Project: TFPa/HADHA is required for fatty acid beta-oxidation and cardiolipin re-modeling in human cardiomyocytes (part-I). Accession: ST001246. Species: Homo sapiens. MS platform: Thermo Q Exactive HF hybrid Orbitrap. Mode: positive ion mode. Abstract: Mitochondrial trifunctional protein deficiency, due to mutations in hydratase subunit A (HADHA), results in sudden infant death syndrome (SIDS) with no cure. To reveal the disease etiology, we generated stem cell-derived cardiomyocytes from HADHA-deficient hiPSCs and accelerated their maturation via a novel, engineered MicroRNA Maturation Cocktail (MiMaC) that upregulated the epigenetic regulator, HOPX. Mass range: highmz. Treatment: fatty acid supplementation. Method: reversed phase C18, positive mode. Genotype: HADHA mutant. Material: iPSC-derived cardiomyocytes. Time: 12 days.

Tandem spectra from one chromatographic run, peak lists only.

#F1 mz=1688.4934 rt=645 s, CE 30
855.741;1.000
856.744;0.986
882.763;0.351
881.752;0.286
829.723;0.127
599.502;0.118
304.216;0.100
577.518;0.098
830.723;0.094
95.085;0.046

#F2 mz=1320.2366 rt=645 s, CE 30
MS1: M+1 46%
369.353;1.000
304.200;0.421
370.353;0.392
710.146;0.181
94.119;0.122
178.849;0.122

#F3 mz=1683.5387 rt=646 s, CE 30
577.518;1.000
551.505;0.509
578.522;0.448
552.504;0.207
304.191;0.199
95.085;0.179
83.085;0.159
304.233;0.139
713.360;0.108
109.101;0.082
85.101;0.081
81.070;0.072
97.101;0.068
913.609;0.061
123.116;0.055
121.101;0.055
92.466;0.053
612.951;0.052
553.023;0.047
297.095;0.047
89.877;0.046

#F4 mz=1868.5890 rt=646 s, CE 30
1010.828;1.000
1009.828;0.990
984.808;0.985
983.797;0.827
304.223;0.593
907.762;0.221
304.186;0.217
184.424;0.160
1084.351;0.152
562.992;0.150
1681.268;0.143
710.188;0.135
130.863;0.135
168.348;0.119

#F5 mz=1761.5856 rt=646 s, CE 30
603.534;1.000
577.518;0.530
604.537;0.523
578.522;0.262
95.086;0.194
81.070;0.165
83.085;0.128
109.101;0.123
97.101;0.108
265.252;0.092
135.117;0.088
121.101;0.087
123.117;0.056
85.101;0.049
93.070;0.048
71.085;0.041

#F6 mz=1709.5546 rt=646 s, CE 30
577.519;1.000
578.522;0.602
551.505;0.314
603.534;0.299
95.085;0.222
81.070;0.190
604.535;0.174
109.101;0.153
83.086;0.142
304.210;0.130
552.506;0.123
71.086;0.114
85.101;0.113
97.101;0.089
135.117;0.089
265.253;0.087
121.101;0.070
123.117;0.045

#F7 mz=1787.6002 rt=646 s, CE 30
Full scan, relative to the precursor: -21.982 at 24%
603.535;1.000
604.537;0.466
629.551;0.123
95.086;0.117
81.070;0.104
121.101;0.074
577.516;0.072
109.101;0.070
265.252;0.068
135.116;0.066
630.547;0.064
601.516;0.061
83.085;0.055
304.199;0.046

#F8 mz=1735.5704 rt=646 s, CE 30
577.518;1.000
603.534;0.660
578.522;0.494
604.537;0.366
95.086;0.173
81.070;0.138
83.086;0.135
265.252;0.096
109.101;0.088
551.501;0.086
97.102;0.076
121.101;0.073
135.116;0.071
575.501;0.059
71.086;0.056
85.102;0.053
123.117;0.050
239.237;0.047
605.549;0.043

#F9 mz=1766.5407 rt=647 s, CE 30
908.775;1.000
907.772;0.989
882.760;0.727
881.757;0.724
625.516;0.175
603.535;0.114
626.518;0.092
599.502;0.086
577.516;0.077
95.085;0.076
81.070;0.063
604.535;0.058
83.085;0.048
97.101;0.043
109.101;0.042

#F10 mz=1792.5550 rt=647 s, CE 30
908.776;1.000
907.772;0.986
934.790;0.203
933.785;0.178
625.517;0.105
881.755;0.094
882.754;0.083
603.538;0.077
304.204;0.053
95.085;0.052
626.519;0.052
81.070;0.047

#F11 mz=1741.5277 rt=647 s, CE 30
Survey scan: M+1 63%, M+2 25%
881.756;1.000
882.759;0.982
908.775;0.326
907.772;0.315
855.740;0.149
856.743;0.137
599.500;0.095
577.519;0.073
625.514;0.071
95.085;0.058
603.531;0.047
81.070;0.044
626.519;0.043

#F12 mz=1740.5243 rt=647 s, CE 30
881.756;1.000
907.772;0.361
855.740;0.141
599.499;0.064
625.518;0.049
577.518;0.041

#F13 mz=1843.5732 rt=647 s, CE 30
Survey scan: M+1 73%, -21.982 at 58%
957.793;1.000
984.810;0.871
958.785;0.787
304.194;0.656
983.791;0.645
907.775;0.252
713.311;0.228
908.774;0.212
1078.889;0.160
435.808;0.148
477.542;0.142
1806.859;0.141
1489.535;0.136
1010.826;0.135
91.450;0.117
79.932;0.112

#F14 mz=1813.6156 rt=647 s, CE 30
603.532;1.000
629.543;0.564
604.534;0.476
304.226;0.251
95.086;0.240
81.070;0.212
630.552;0.179
304.191;0.170
97.100;0.148
1086.286;0.146
109.102;0.139
1142.322;0.137
1133.299;0.133
1689.434;0.132
494.113;0.132
98.077;0.131
409.127;0.131
71.086;0.126
398.870;0.125
1110.230;0.124
526.859;0.121
507.584;0.120

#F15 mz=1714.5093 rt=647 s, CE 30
882.759;1.000
881.757;0.926
856.747;0.519
855.740;0.512
304.209;0.270
713.304;0.070
599.505;0.068
95.085;0.058
81.070;0.055
577.511;0.049
1085.039;0.045
908.786;0.043
89.692;0.042
138.943;0.040

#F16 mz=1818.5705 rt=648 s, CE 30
934.790;1.000
933.788;0.960
907.771;0.733
908.775;0.671
625.515;0.155
651.529;0.131
304.223;0.094
81.070;0.089
603.537;0.073
95.085;0.043

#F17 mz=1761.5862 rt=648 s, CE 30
603.535;1.000
577.520;0.582
604.536;0.532
578.525;0.273
81.070;0.219
95.086;0.219
83.086;0.160
109.101;0.140
629.549;0.136
575.501;0.118
97.101;0.114
605.548;0.102
71.086;0.101
135.117;0.100
121.101;0.095
304.189;0.093
304.231;0.062
601.518;0.057
93.070;0.056
606.554;0.055
631.554;0.049
265.253;0.045

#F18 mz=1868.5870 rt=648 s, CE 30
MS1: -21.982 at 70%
984.808;1.000
983.805;0.734
1009.824;0.532
1010.818;0.415
304.222;0.303
907.773;0.277
957.778;0.184
908.763;0.160
958.791;0.112
319.577;0.085
934.790;0.085
350.020;0.084
1289.511;0.081
171.379;0.080
80.590;0.075
181.500;0.075
295.944;0.074
484.678;0.073

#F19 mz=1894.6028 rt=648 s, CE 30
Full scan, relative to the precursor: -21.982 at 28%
1010.820;1.000
1009.811;0.791
984.804;0.504
983.789;0.290
304.226;0.237
710.175;0.182
1035.824;0.164
907.768;0.158
92.323;0.145
908.773;0.135
561.367;0.134
1068.085;0.133
328.828;0.123
76.475;0.111
79.362;0.111

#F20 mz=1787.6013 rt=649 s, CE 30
603.535;1.000
604.537;0.512
304.209;0.473
577.518;0.391
95.085;0.383
629.548;0.368
630.554;0.269
81.070;0.249
601.515;0.225
578.524;0.214
83.085;0.211
605.553;0.105
109.101;0.104
265.254;0.102
135.117;0.080
121.101;0.079
93.070;0.077
97.101;0.073
580.539;0.070
902.865;0.069
454.883;0.065
97.577;0.063

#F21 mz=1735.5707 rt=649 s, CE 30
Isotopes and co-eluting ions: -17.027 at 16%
577.519;1.000
603.531;0.789
304.218;0.630
578.516;0.301
605.547;0.292
81.070;0.271
604.536;0.235
579.533;0.220
710.209;0.208
95.085;0.205
575.504;0.196
623.311;0.186
551.506;0.182
1120.512;0.181
549.495;0.176
577.205;0.172
431.850;0.165
1379.863;0.162
492.360;0.159
120.535;0.137
94.858;0.126

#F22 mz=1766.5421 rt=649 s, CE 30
908.775;1.000
907.772;0.944
881.755;0.639
882.759;0.617
934.790;0.140
933.786;0.112
625.512;0.077
95.085;0.067
304.202;0.067
603.536;0.062
81.070;0.058
599.498;0.049

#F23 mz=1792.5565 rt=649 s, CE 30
907.772;1.000
908.775;0.970
934.791;0.380
933.788;0.329
882.760;0.176
881.758;0.166
625.519;0.065
603.532;0.050
81.070;0.046
304.199;0.045
100.859;0.041

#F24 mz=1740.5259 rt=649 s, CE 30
882.761;1.000
881.757;0.993
907.776;0.526
908.775;0.434
856.741;0.214
855.733;0.162
304.200;0.106
599.502;0.057
95.086;0.051
81.070;0.044
600.500;0.041
881.575;0.040

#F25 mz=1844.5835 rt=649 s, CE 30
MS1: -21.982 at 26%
933.785;1.000
959.802;0.315
907.765;0.205
304.225;0.162
958.787;0.120
984.801;0.108
985.801;0.055
713.290;0.049
651.533;0.049
957.770;0.041

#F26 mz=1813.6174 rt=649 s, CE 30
603.537;1.000
629.549;0.790
604.538;0.534
630.556;0.435
81.070;0.316
304.191;0.267
83.086;0.218
95.085;0.210
121.101;0.160
1485.705;0.156
295.745;0.154
125.769;0.149
103.784;0.149
408.447;0.145
657.494;0.144
905.389;0.127
74.521;0.126

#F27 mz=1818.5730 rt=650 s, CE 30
933.787;1.000
934.792;0.951
907.773;0.755
908.771;0.666
625.515;0.148
651.529;0.114
959.789;0.112
304.222;0.105
81.070;0.055
109.101;0.051
95.086;0.050
960.788;0.049
881.745;0.042

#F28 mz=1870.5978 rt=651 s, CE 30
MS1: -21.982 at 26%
959.800;1.000
933.786;0.800
304.220;0.207
984.803;0.184
985.807;0.092
983.807;0.060
677.549;0.059
541.600;0.052
958.810;0.048
98.250;0.048
139.174;0.044
72.451;0.042
215.982;0.042
260.558;0.041

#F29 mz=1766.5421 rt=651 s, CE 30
908.773;1.000
907.774;0.764
881.763;0.478
882.757;0.478
934.779;0.371
933.781;0.328
304.210;0.284
166.570;0.073
739.756;0.071
179.670;0.071
882.198;0.071
390.998;0.065
250.279;0.061
94.214;0.059
472.042;0.058
79.812;0.056
73.647;0.054

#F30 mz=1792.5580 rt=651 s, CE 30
907.772;1.000
908.774;0.878
933.787;0.769
934.793;0.709
881.750;0.283
882.754;0.273
304.201;0.181
599.497;0.051
960.802;0.047
95.085;0.043
713.220;0.042
100.859;0.041

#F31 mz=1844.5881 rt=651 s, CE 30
933.788;1.000
934.789;0.965
960.805;0.273
959.797;0.250
907.764;0.149
908.765;0.130
304.210;0.125
83.085;0.050
95.086;0.045
677.551;0.044
81.070;0.043
651.532;0.043

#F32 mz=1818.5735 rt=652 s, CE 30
933.786;1.000
934.790;0.944
907.773;0.816
908.774;0.727
304.202;0.203
960.801;0.181
959.804;0.171
651.530;0.055
95.085;0.049
881.755;0.040

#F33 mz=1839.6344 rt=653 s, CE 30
304.214;1.000
629.547;0.854
655.560;0.468
577.514;0.438
81.070;0.273
95.086;0.268
603.526;0.268
578.526;0.233
280.771;0.232
135.116;0.228
1148.443;0.214
93.070;0.208
89.380;0.204
81.921;0.204
304.176;0.196
124.824;0.191

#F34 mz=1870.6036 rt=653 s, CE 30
933.788;1.000
960.807;0.965
959.806;0.938
934.790;0.777
304.207;0.168
677.543;0.076
81.069;0.049
289.665;0.048
93.070;0.048
651.527;0.047
710.155;0.047
1204.448;0.045
494.225;0.044
985.824;0.043
972.236;0.043
135.117;0.043
366.344;0.042
622.135;0.040

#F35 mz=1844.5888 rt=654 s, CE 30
933.788;1.000
934.789;0.978
960.805;0.324
959.802;0.305
907.769;0.202
908.776;0.161
677.545;0.060
304.192;0.042

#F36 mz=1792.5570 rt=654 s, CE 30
907.773;1.000
934.777;0.959
908.780;0.917
933.781;0.855
304.193;0.625
304.234;0.253
960.800;0.195
882.742;0.185
713.248;0.169
1772.541;0.156
881.760;0.154
277.306;0.151
340.657;0.149
245.575;0.144
470.856;0.141
321.005;0.141
165.469;0.140
162.096;0.131
82.272;0.126
307.079;0.125
76.957;0.120
70.017;0.117

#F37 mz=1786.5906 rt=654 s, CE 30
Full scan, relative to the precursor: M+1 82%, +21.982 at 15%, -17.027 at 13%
934.792;1.000
933.789;0.864
304.201;0.180
875.787;0.155
874.779;0.083
228.567;0.052
1096.392;0.052
710.256;0.051
303.783;0.048
145.334;0.046
446.599;0.044
535.585;0.041

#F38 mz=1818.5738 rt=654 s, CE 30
934.791;1.000
933.789;0.663
907.766;0.575
908.773;0.501
960.801;0.207
959.803;0.173
304.228;0.132
713.286;0.053
1180.181;0.051
678.541;0.051
502.517;0.044
103.861;0.042

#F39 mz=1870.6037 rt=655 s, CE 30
960.806;1.000
959.803;0.951
933.788;0.833
934.790;0.780
304.212;0.146
677.551;0.057
655.563;0.047
678.554;0.045
959.586;0.041

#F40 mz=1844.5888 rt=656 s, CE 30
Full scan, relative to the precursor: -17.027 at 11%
934.790;1.000
933.787;0.852
960.802;0.339
959.799;0.282
304.209;0.201
907.761;0.181
908.771;0.061
651.534;0.043
986.821;0.041

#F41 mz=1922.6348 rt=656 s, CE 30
985.817;1.000
986.821;0.924
959.803;0.861
960.803;0.795
304.201;0.321
82.142;0.118
673.965;0.085
166.539;0.084
183.812;0.076
108.072;0.075
214.754;0.074
117.472;0.074
488.296;0.073
72.549;0.070
275.694;0.067

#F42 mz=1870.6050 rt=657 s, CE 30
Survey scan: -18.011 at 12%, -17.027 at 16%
960.805;1.000
959.801;0.913
933.786;0.787
934.794;0.698
304.200;0.134
95.085;0.080
985.811;0.067
81.070;0.051
1569.048;0.050
677.545;0.048
119.086;0.042

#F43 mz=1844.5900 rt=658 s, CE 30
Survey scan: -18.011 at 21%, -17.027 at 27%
933.788;1.000
934.790;0.830
959.805;0.554
960.808;0.464
304.195;0.323
908.774;0.291
907.772;0.224
304.240;0.113
401.496;0.070
95.085;0.065
240.471;0.063
328.753;0.062
83.085;0.061
199.727;0.061
235.092;0.060
88.481;0.059
71.086;0.055

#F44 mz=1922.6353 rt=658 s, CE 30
986.821;1.000
985.817;0.825
960.817;0.740
959.805;0.735
304.218;0.521
1012.832;0.314
1011.818;0.185
988.666;0.107
95.085;0.102
1774.163;0.102
223.311;0.096
202.956;0.094
843.812;0.091
530.145;0.091
83.535;0.083
410.333;0.082
73.409;0.081

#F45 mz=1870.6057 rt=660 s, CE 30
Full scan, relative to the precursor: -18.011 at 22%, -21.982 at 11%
959.802;1.000
960.813;0.951
933.786;0.687
934.789;0.585
986.817;0.262
304.220;0.257
985.807;0.252
81.070;0.083
907.760;0.073
95.085;0.067
710.186;0.066
1207.511;0.058
114.284;0.052
215.784;0.051
70.405;0.046
70.090;0.043

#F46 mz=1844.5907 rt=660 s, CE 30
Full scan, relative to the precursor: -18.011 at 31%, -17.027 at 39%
933.787;1.000
934.794;0.768
959.795;0.548
304.200;0.511
908.771;0.220
960.798;0.172
710.180;0.161
907.778;0.154
960.272;0.153
950.160;0.127
490.642;0.125
1201.551;0.121
1307.305;0.120
563.766;0.119
415.833;0.118
119.494;0.107
81.070;0.102
539.517;0.101

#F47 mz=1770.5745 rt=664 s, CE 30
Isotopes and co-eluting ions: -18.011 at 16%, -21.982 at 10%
909.791;1.000
910.791;0.991
884.775;0.704
883.769;0.703
304.199;0.208
935.796;0.162
627.530;0.075
936.808;0.072
95.085;0.067
605.545;0.054
910.604;0.052
713.035;0.051
628.538;0.051
909.603;0.046
858.770;0.042
653.548;0.041
1762.660;0.040

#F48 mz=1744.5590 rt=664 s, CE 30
883.771;1.000
884.775;0.965
910.791;0.625
909.788;0.527
304.210;0.306
857.745;0.210
858.755;0.195
713.195;0.054
95.086;0.052
712.832;0.044
754.959;0.044
187.911;0.044
839.010;0.044
579.538;0.042
525.196;0.041
148.438;0.041
125.567;0.041

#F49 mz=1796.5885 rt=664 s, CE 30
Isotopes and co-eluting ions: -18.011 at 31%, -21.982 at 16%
910.790;1.000
909.789;0.984
936.809;0.439
935.799;0.409
884.789;0.240
883.767;0.224
304.202;0.220
934.787;0.061
713.267;0.050
95.086;0.049
1612.544;0.045
84.734;0.044
83.086;0.043
1554.245;0.041
557.630;0.041
1166.007;0.041
605.555;0.041

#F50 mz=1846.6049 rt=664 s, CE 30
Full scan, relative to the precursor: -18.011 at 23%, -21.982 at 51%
985.829;1.000
986.825;0.883
960.798;0.741
959.792;0.701
304.199;0.538
933.780;0.281
934.782;0.278
1011.830;0.275
710.236;0.187
1012.844;0.168
985.453;0.152
1256.301;0.151
910.778;0.144
632.673;0.141
75.891;0.139
293.527;0.138
1105.510;0.133
374.933;0.131
620.991;0.128
140.380;0.128
92.087;0.125
923.547;0.125

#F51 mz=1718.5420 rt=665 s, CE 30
884.775;1.000
883.773;0.893
857.757;0.639
858.760;0.497
304.209;0.207
98.305;0.052
601.517;0.042

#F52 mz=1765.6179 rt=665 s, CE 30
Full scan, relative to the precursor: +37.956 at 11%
605.550;1.000
577.522;0.486
606.555;0.406
579.538;0.330
631.567;0.323
603.538;0.310
578.527;0.306
95.086;0.265
81.070;0.231
83.085;0.205
304.220;0.203
632.562;0.199
580.536;0.182
85.101;0.163
604.535;0.104
109.101;0.102
71.086;0.086
97.101;0.084
121.102;0.072
710.147;0.056
551.504;0.053
135.117;0.051

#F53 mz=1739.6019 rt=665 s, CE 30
605.551;1.000
579.531;0.921
577.519;0.849
606.554;0.604
95.085;0.455
580.540;0.453
578.520;0.343
551.501;0.320
304.221;0.310
71.085;0.261
603.533;0.196
109.101;0.174
85.101;0.117
81.070;0.116
631.565;0.104
83.086;0.100
97.101;0.095
123.117;0.094
265.252;0.082
552.509;0.074
713.277;0.070
111.117;0.065

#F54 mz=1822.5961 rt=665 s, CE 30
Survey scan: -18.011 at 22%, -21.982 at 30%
935.802;1.000
909.787;0.695
304.199;0.122
960.805;0.082
653.548;0.078
961.806;0.078
934.798;0.047
625.518;0.042

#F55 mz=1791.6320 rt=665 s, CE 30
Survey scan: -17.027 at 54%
605.549;1.000
603.534;0.671
631.568;0.556
606.554;0.547
577.519;0.472
95.086;0.334
81.070;0.296
604.533;0.292
632.572;0.291
83.085;0.255
97.101;0.198
578.519;0.196
109.101;0.189
121.101;0.166
265.252;0.166
304.196;0.164
579.532;0.092
71.085;0.080
85.101;0.070
135.117;0.069
93.070;0.065
123.116;0.063

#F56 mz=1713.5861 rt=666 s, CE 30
579.533;1.000
580.536;0.698
577.521;0.582
551.504;0.517
304.216;0.442
605.545;0.406
71.085;0.405
109.101;0.348
578.522;0.344
95.085;0.305
81.070;0.303
606.556;0.213
552.506;0.137
97.101;0.131
85.101;0.115
123.117;0.093
83.085;0.090
532.756;0.089
265.423;0.085
489.766;0.079
105.195;0.079
164.684;0.078

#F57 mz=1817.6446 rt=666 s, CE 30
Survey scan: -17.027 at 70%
631.563;1.000
632.564;0.762
603.537;0.715
605.552;0.658
604.532;0.505
95.085;0.369
81.070;0.356
606.553;0.344
304.194;0.291
83.085;0.276
97.101;0.272
109.101;0.139
304.234;0.139
135.117;0.135
577.517;0.124
121.101;0.115
1295.851;0.094
109.891;0.094
293.284;0.089
265.254;0.081
130.597;0.076
252.564;0.075

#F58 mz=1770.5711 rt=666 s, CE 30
909.787;1.000
910.791;0.920
883.772;0.670
884.775;0.654
627.530;0.103
605.552;0.092
936.804;0.088
935.800;0.081
628.535;0.052
95.086;0.048
601.516;0.046
606.553;0.046
81.070;0.046
599.498;0.045
109.101;0.044

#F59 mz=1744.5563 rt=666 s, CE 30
883.772;1.000
884.774;0.985
910.791;0.389
909.787;0.373
857.757;0.158
858.760;0.146
627.530;0.056
95.085;0.052
304.198;0.049
601.517;0.048
605.550;0.047
599.497;0.047
579.533;0.043

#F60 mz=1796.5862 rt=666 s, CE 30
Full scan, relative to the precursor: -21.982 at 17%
909.787;1.000
910.791;0.959
936.806;0.313
935.804;0.305
883.770;0.159
884.772;0.149
627.533;0.070
95.086;0.061
605.547;0.055
625.519;0.047
628.532;0.043
81.070;0.043

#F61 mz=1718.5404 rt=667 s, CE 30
884.773;1.000
883.772;0.981
858.760;0.584
857.757;0.573
601.519;0.113
304.199;0.080
579.531;0.057

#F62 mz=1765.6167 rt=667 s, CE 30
605.550;1.000
577.519;0.502
606.553;0.496
603.534;0.360
95.086;0.355
579.536;0.343
81.070;0.250
578.524;0.223
604.537;0.215
83.085;0.205
631.565;0.176
97.101;0.172
71.086;0.166
580.538;0.155
109.101;0.154
135.117;0.107
304.216;0.107
85.101;0.096
121.101;0.091
123.117;0.083
632.563;0.079

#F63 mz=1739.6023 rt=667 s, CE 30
605.550;1.000
579.535;0.989
577.518;0.828
606.553;0.549
95.085;0.545
580.538;0.403
578.521;0.386
81.070;0.335
71.086;0.289
109.101;0.254
83.085;0.216
85.101;0.215
551.501;0.187
603.534;0.180
97.101;0.151
304.195;0.117
111.117;0.074
265.253;0.066
135.117;0.060
123.117;0.053
239.235;0.050
121.101;0.047
